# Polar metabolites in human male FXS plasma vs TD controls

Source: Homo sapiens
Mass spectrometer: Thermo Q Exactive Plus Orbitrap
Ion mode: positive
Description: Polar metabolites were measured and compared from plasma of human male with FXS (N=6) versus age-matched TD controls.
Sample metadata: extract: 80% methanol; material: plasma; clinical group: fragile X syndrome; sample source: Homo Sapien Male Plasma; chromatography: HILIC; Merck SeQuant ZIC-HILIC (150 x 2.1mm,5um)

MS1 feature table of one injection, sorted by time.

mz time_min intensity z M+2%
136.067 0.10 5.9e4 - -
184.097 0.12 3.8e4 - -
127.050 0.15 2.8e5 - -
120.056 0.15 2.9e4 - -
178.108 0.19 3.4e4 - -
237.163 0.22 4.3e4 - -
170.117 0.24 4.6e4 - -
219.113 0.24 3.7e4 - -
245.149 0.24 3.6e4 - -
211.144 0.24 3.6e4 - -
232.108 0.24 3.4e4 - -
278.065 0.24 3.2e4 - -
147.092 0.27 4.0e4 - -
163.133 0.27 3.2e4 - -
522.597 0.29 4.3e4 - -
156.102 0.29 3.9e4 - -
184.144 0.29 3.4e4 - -
100.040 0.29 3.2e4 - -
118.092 0.32 3.9e4 - -
438.378 0.32 3.2e4 - -
135.055 0.34 3.8e4 - -
168.102 0.34 3.6e4 - -
226.107 0.34 3.2e4 - -
189.066 0.36 3.3e4 - -
178.130 0.39 5.8e4 - -
196.080 0.39 4.7e4 - -
183.076 0.39 4.5e4 - -
326.280 0.39 4.5e4 - -
203.102 0.39 4.1e4 - -
113.090 0.39 3.3e4 - -
163.050 0.39 3.3e4 - -
177.138 0.41 3.7e4 - -
283.165 0.41 3.5e4 - -
150.066 0.41 3.1e4 - -
208.022 0.44 1.0e5 - -
239.211 0.44 4.3e4 - -
147.076 0.44 4.3e4 - -
164.118 0.44 4.1e4 - -
240.170 0.44 4.0e4 - -
332.330 0.46 5.9e4 - -
